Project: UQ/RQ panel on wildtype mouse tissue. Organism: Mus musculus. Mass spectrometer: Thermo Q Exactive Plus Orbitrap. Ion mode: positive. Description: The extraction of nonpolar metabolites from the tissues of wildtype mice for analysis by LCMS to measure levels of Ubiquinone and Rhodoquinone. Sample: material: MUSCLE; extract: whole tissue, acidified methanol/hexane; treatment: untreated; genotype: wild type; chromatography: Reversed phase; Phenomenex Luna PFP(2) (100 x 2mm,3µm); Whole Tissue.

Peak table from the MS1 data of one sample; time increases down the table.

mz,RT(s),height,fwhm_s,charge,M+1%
672.516,289,2.3e4,4,-,-
942.727,290,4.0e4,7,-,-
743.553,290,3.3e4,12,-,-
619.528,290,2.4e4,7,1,41
726.457,290,3.9e4,30,-,-
795.626,290,3.6e4,7,-,-
769.602,290,3.5e4,10,-,-
786.580,290,3.1e4,8,-,-
948.675,290,2.9e4,6,-,-
851.714,290,2.3e4,2,-,-
648.629,290,2.3e4,14,-,-
758.454,291,4.8e4,7,-,-
811.584,291,4.7e4,15,-,-
704.639,291,4.7e4,4,1,47
699.393,291,4.0e4,7,-,-
851.597,291,2.9e4,4,-,-
705.498,291,2.5e4,6,-,-
765.507,291,2.4e4,13,-,-
845.514,291,2.1e4,12,-,-
830.620,292,2.7e4,6,1,80
762.687,292,2.3e4,6,-,-
751.511,293,4.1e4,7,-,-
824.689,293,3.4e4,18,-,-
691.494,293,3.2e4,17,-,-
667.411,293,3.0e4,7,-,-
904.674,293,2.9e4,5,-,-
739.601,293,2.8e4,6,-,-
878.754,293,2.5e4,7,-,-
614.478,293,2.5e4,20,-,-
956.728,293,2.5e4,6,-,-
876.780,293,2.4e4,13,-,-
653.471,293,2.3e4,22,-,-
717.568,293,2.1e4,8,-,-
872.763,293,5.1e4,22,-,-
825.674,293,3.2e4,11,-,-
646.460,293,2.4e4,6,-,-
875.634,293,2.1e4,10,-,-
958.728,294,2.6e4,5,-,-
735.521,294,2.4e4,7,-,-
607.529,295,4.5e4,6,-,-
900.688,295,3.4e4,7,-,-
798.679,295,3.1e4,6,-,-
781.621,295,2.3e4,13,-,-
843.721,295,5.3e4,5,1,61
827.617,295,4.8e4,6,-,-
967.683,295,4.7e4,6,-,-
942.740,295,4.5e4,2,-,-
755.550,295,4.4e4,4,-,-
769.589,295,4.4e4,9,-,-
836.580,295,4.1e4,5,-,-
864.622,295,3.7e4,31,-,-
825.593,295,3.6e4,4,-,-
683.444,295,3.5e4,9,-,-
930.674,295,3.2e4,6,-,-
880.630,295,3.2e4,7,-,-
975.759,295,3.1e4,6,-,-
705.509,295,3.0e4,13,-,-
970.738,295,3.0e4,7,-,-
672.531,295,3.0e4,14,-,-
646.622,295,2.8e4,41,-,-
699.508,295,2.8e4,9,-,-
686.641,295,2.7e4,3,-,-
879.758,295,2.4e4,8,-,-
854.593,295,2.3e4,4,-,-
768.617,295,2.3e4,11,-,-
666.634,295,2.3e4,8,-,-
633.532,295,2.2e4,6,-,-
606.416,295,2.2e4,4,-,-
694.474,295,2.2e4,3,-,-
746.553,295,2.0e4,7,-,-
675.495,296,4.7e4,7,-,-
903.662,296,4.3e4,5,-,-
963.726,296,4.2e4,23,-,-
652.641,296,3.7e4,16,-,-
944.730,296,3.4e4,3,-,-
723.493,296,3.4e4,12,-,-
665.567,296,2.6e4,4,-,-
689.500,296,2.5e4,8,-,-
767.637,296,2.0e4,7,-,-
843.696,296,4.4e4,9,-,-
784.637,296,2.4e4,20,-,-
748.657,297,4.0e4,4,-,-
711.549,297,2.7e4,4,-,-
680.586,297,2.6e4,4,-,-
608.593,298,3.2e4,6,-,-
701.515,298,3.1e4,9,-,-
703.529,298,2.9e4,23,-,-
779.619,298,2.1e4,3,-,-
756.620,298,2.2e4,4,-,-
793.550,299,4.5e4,16,-,-
942.722,299,4.4e4,4,-,-
702.530,299,2.6e4,77,-,-
612.347,299,2.4e4,9,1,57
726.582,299,2.3e4,8,-,-
952.699,299,5.4e4,31,-,-
836.571,299,4.1e4,59,-,-
957.709,299,4.0e4,36,1,64
760.580,299,3.9e4,6,-,-
634.641,299,3.4e4,9,1,29
860.729,299,3.0e4,13,-,-
826.689,299,2.6e4,14,-,-
945.729,300,5.1e4,5,-,-
833.437,300,5.1e4,85,-,-
967.667,300,4.8e4,2,-,-
847.626,300,4.7e4,29,1,47
902.687,300,4.4e4,17,-,-
731.411,300,4.4e4,23,-,-
621.542,300,4.4e4,4,1,50
874.776,300,4.3e4,6,1,42
829.616,300,4.2e4,14,1,62
650.441,300,3.6e4,9,-,-
815.656,300,3.6e4,6,-,-
878.765,300,3.2e4,10,-,-
960.722,300,3.2e4,22,-,-
860.744,300,3.1e4,9,-,-
646.449,300,3.1e4,6,-,-
970.720,300,2.9e4,9,-,-
809.556,300,2.9e4,9,-,-
966.734,300,2.8e4,5,-,-
977.715,300,2.8e4,11,1,69
704.515,300,2.8e4,78,-,-
743.435,300,2.7e4,18,1,48
830.634,300,2.6e4,6,-,-
750.526,300,2.6e4,8,-,-
844.702,300,2.5e4,9,-,-
810.563,300,2.5e4,18,-,-
706.483,300,2.4e4,3,-,-
831.635,300,2.3e4,9,-,-
762.566,300,2.2e4,6,-,-
711.434,300,2.1e4,36,-,-
995.693,300,2.1e4,18,1,61
947.684,301,5.3e4,10,-,-
732.549,301,4.7e4,144,1,61
803.607,301,4.4e4,17,-,-
890.655,301,4.4e4,18,-,-
837.585,301,4.0e4,7,-,-
818.474,301,3.8e4,4,-,-
688.525,301,3.4e4,21,-,-
629.604,301,3.1e4,15,-,-
853.715,301,3.0e4,3,-,-
812.658,301,2.9e4,11,-,-
786.590,301,2.8e4,7,-,-
617.599,301,2.8e4,6,-,-
691.502,301,2.6e4,8,-,-
962.738,301,2.6e4,7,-,-
716.548,301,2.4e4,6,-,-
852.720,301,2.3e4,6,-,-
788.600,301,5.0e4,46,-,-
699.389,301,4.4e4,4,-,-
815.642,301,3.8e4,4,-,-
900.662,301,3.8e4,7,-,-
761.579,301,3.6e4,38,-,-
772.637,301,3.3e4,14,-,-
661.448,301,3.3e4,5,-,-
792.695,301,3.1e4,5,-,-
666.648,301,2.8e4,7,-,-
744.585,301,2.5e4,2,-,-
614.489,301,2.3e4,12,-,-
609.357,301,2.2e4,7,-,-
845.501,301,2.2e4,5,-,-
602.595,301,2.1e4,18,-,-
983.281,301,2.0e4,25,-,-
971.731,302,3.0e4,14,-,-
666.639,302,2.9e4,7,1,52
674.632,302,2.8e4,4,1,33
854.711,302,2.7e4,9,-,-
715.429,302,2.3e4,6,-,-
798.663,303,5.2e4,9,-,-
783.610,303,3.6e4,6,-,-
880.635,303,3.2e4,4,-,-
667.401,303,3.0e4,17,-,-
751.494,303,2.3e4,6,-,-
671.458,303,5.3e4,7,-,-
859.695,303,5.0e4,6,-,-
888.744,303,5.0e4,14,-,-
945.717,303,4.4e4,3,-,-
967.683,303,3.9e4,5,-,-
981.281,303,3.1e4,36,1,90
632.481,303,2.4e4,28,-,-
980.281,304,3.0e4,23,-,-
639.665,304,2.9e4,13,-,-
750.514,304,2.3e4,39,-,-
777.578,304,2.5e4,6,-,-
769.622,305,2.5e4,8,-,-
617.497,306,2.1e4,30,-,-
622.619,306,5.0e4,6,1,49
900.674,306,3.5e4,9,-,-
672.515,306,3.0e4,14,-,-
900.783,306,2.4e4,10,-,-
831.618,306,2.4e4,7,-,-
687.523,306,2.1e4,19,-,-
846.612,306,2.0e4,4,-,-
755.561,307,3.9e4,27,-,-
965.712,307,3.3e4,5,-,-
838.623,307,2.9e4,6,-,-
750.506,307,2.4e4,8,-,-
633.427,307,2.4e4,15,-,-
689.504,307,2.2e4,4,-,-
877.751,307,2.2e4,7,-,-
795.538,307,2.1e4,9,-,-
635.434,307,3.2e4,5,-,-
877.598,307,2.6e4,12,-,-
730.552,308,3.4e4,61,-,-
729.533,308,3.3e4,28,-,-
821.598,308,3.1e4,17,-,-
818.601,308,2.9e4,31,-,-
751.503,308,2.8e4,7,-,-
622.443,308,2.5e4,7,-,-
668.639,308,2.2e4,4,-,-
674.496,309,3.1e4,25,-,-
705.511,309,3.0e4,27,-,-
966.755,309,2.5e4,4,-,-
744.574,309,2.4e4,4,-,-
692.486,309,2.3e4,22,-,-
807.656,309,5.2e4,4,1,57
942.732,309,5.1e4,12,-,-
799.566,309,4.5e4,8,-,-
753.497,309,4.0e4,14,-,-
851.576,309,3.5e4,12,-,-
688.520,309,3.4e4,4,-,-
727.455,309,3.0e4,12,1,34
802.695,309,2.9e4,2,-,-
874.776,309,2.8e4,7,-,-
743.413,309,2.5e4,8,-,-
987.708,309,2.4e4,4,-,-
662.447,309,2.2e4,6,-,-
776.699,310,3.1e4,4,-,-
836.752,310,2.6e4,13,-,-
804.707,310,2.3e4,4,-,-
687.536,310,2.2e4,9,-,-
853.722,311,4.9e4,14,-,-
930.698,311,3.7e4,9,-,-
644.605,311,2.2e4,14,-,-
726.581,311,2.0e4,10,-,-
797.624,311,4.8e4,3,-,-
679.474,311,4.2e4,12,-,-
783.636,311,3.9e4,7,-,-
818.474,311,3.9e4,72,-,-
796.537,311,3.8e4,15,-,-
771.608,311,2.8e4,7,-,-
745.516,311,2.5e4,21,-,-
715.436,311,2.2e4,11,-,-
960.708,311,2.2e4,3,-,-
793.555,312,4.8e4,14,-,-
680.660,312,4.6e4,10,1,45
699.395,312,4.1e4,39,-,-
860.737,312,3.8e4,17,-,-
825.671,312,3.4e4,3,-,-
834.746,312,2.8e4,11,-,-
778.687,312,2.6e4,9,-,-
706.492,312,2.1e4,4,-,-
954.725,312,5.4e4,21,-,-
902.691,312,5.3e4,7,-,-
944.725,312,5.2e4,27,1,95
758.450,312,5.2e4,18,-,-
961.716,312,4.6e4,54,1,64
776.563,312,4.6e4,9,1,58
969.716,312,4.3e4,8,-,-
683.447,312,4.1e4,10,-,-
659.513,312,4.0e4,4,-,-
829.609,312,3.9e4,29,-,-
661.436,312,3.8e4,6,-,-
766.519,312,3.8e4,103,-,-
827.589,312,3.8e4,20,-,-
879.748,312,3.8e4,34,-,-
727.463,312,3.8e4,31,-,-
970.754,312,3.8e4,7,1,93
662.644,312,3.6e4,6,1,47
849.597,312,3.5e4,7,-,-
674.501,312,3.5e4,6,-,-
847.629,312,3.5e4,6,-,-
691.500,312,3.3e4,3,-,-
815.662,312,3.3e4,12,-,-
748.534,312,3.2e4,68,-,-
751.496,312,3.0e4,10,-,-
979.701,312,3.0e4,15,-,-
651.449,312,2.9e4,22,-,-
737.506,312,2.9e4,14,-,-
622.432,312,2.9e4,5,-,-
810.545,312,2.9e4,6,-,-
800.564,312,2.9e4,6,-,-
973.739,312,2.9e4,7,-,-
980.283,312,2.8e4,18,-,-
812.642,312,2.7e4,6,-,-
744.584,312,2.7e4,5,-,-
995.695,312,2.6e4,13,-,-
743.550,312,2.5e4,12,-,-
804.589,312,2.4e4,8,-,-
627.596,312,2.3e4,31,-,-
741.573,312,2.2e4,6,-,-
672.530,313,2.8e4,6,-,-
689.484,313,2.1e4,4,-,-
607.388,313,2.1e4,36,-,-
688.530,314,3.1e4,4,-,-
635.420,314,3.9e4,6,-,-
906.788,314,3.1e4,6,-,-
763.511,314,2.2e4,6,-,-
644.612,315,2.8e4,9,1,34
646.456,315,2.6e4,33,-,-
624.620,315,2.1e4,4,-,-
963.696,315,5.4e4,6,-,-
671.467,315,4.7e4,5,-,-
837.583,315,3.9e4,9,-,-
797.646,315,3.8e4,5,-,-
629.619,315,3.7e4,25,-,-
847.620,315,3.6e4,11,-,-
753.504,315,3.4e4,5,-,-
689.490,315,3.3e4,10,-,-
825.597,315,3.3e4,4,-,-
802.607,315,3.2e4,4,-,-
851.600,315,2.9e4,13,-,-
876.781,315,2.8e4,8,-,-
828.604,315,2.8e4,6,-,-
703.532,315,2.7e4,6,-,-
735.520,315,2.7e4,4,-,-
609.360,315,2.6e4,14,-,-
834.430,315,2.4e4,6,-,-
854.721,315,2.3e4,3,-,-
875.616,315,2.0e4,10,-,-
614.490,317,2.1e4,7,-,-
813.618,317,5.0e4,11,-,-
851.577,317,3.6e4,10,-,-
900.666,317,3.5e4,5,-,-
873.751,317,3.2e4,17,-,-
861.620,317,3.2e4,13,-,-
877.614,317,3.0e4,8,-,-
812.630,317,3.0e4,7,-,-
956.732,317,2.9e4,22,-,-
978.720,317,2.1e4,9,-,-
618.417,317,2.0e4,18,-,-
617.583,318,4.0e4,3,-,-
930.692,318,3.7e4,4,-,-
904.651,318,2.4e4,5,-,-
605.540,318,2.2e4,6,-,-
852.725,318,2.1e4,16,-,-
962.742,319,2.3e4,4,-,-
733.558,319,2.2e4,7,-,-
859.688,319,5.4e4,78,-,-
811.582,319,4.0e4,6,-,-
844.723,319,4.0e4,9,-,-
946.728,319,3.8e4,8,-,-
948.684,319,3.5e4,21,-,-
827.607,319,3.3e4,6,-,-
659.515,319,3.1e4,7,-,-
648.470,319,3.0e4,8,-,-
601.611,319,2.9e4,70,-,-
743.435,319,2.6e4,34,1,39
723.490,319,2.5e4,10,-,-
785.573,320,4.3e4,5,-,-
757.599,320,4.1e4,14,1,69
856.632,320,3.8e4,13,-,-
783.601,320,3.5e4,21,-,-
874.800,320,3.4e4,6,-,-
758.473,320,3.2e4,9,-,-
661.452,320,3.1e4,6,-,-
726.466,320,2.7e4,4,-,-
812.634,320,2.4e4,10,-,-
877.622,320,2.3e4,6,-,-
804.602,320,2.2e4,12,-,-
742.578,320,2.1e4,15,-,-
959.722,320,3.4e4,13,-,-
796.669,320,3.1e4,15,-,-
744.575,320,2.2e4,10,-,-
710.496,320,2.1e4,9,-,-
816.664,320,2.0e4,4,-,-
639.662,321,4.6e4,13,-,-
659.531,321,3.3e4,4,-,-
617.592,322,4.1e4,3,-,-
707.601,322,2.1e4,5,-,-
795.635,322,4.9e4,6,-,-
830.619,322,2.6e4,23,-,-
810.565,322,2.5e4,10,-,-
660.509,322,2.1e4,6,-,-
797.660,324,3.3e4,7,-,-
880.635,324,3.1e4,2,-,-
751.502,324,2.9e4,12,-,-
904.772,324,2.2e4,5,-,-
653.476,324,2.2e4,22,-,-
600.464,325,2.6e4,5,-,-
738.533,325,2.1e4,4,-,-
989.699,325,4.0e4,7,1,77
969.773,325,3.5e4,4,-,-
836.749,325,3.3e4,11,-,-
970.750,325,2.6e4,7,-,-
916.788,326,5.2e4,11,-,-
968.797,326,3.3e4,4,-,-
973.734,326,3.2e4,10,1,77
874.803,326,3.1e4,4,-,-
903.649,327,4.7e4,14,1,43
889.773,327,4.1e4,4,-,-
693.467,327,4.0e4,7,-,-
817.614,327,3.4e4,6,-,-
902.700,327,2.9e4,6,-,-
825.575,327,2.8e4,7,-,-
661.445,327,2.8e4,8,-,-
672.515,327,2.6e4,14,-,-
845.642,327,2.5e4,3,-,-
880.625,327,2.4e4,5,-,-
810.545,327,2.4e4,7,-,-
603.447,327,2.3e4,22,-,-
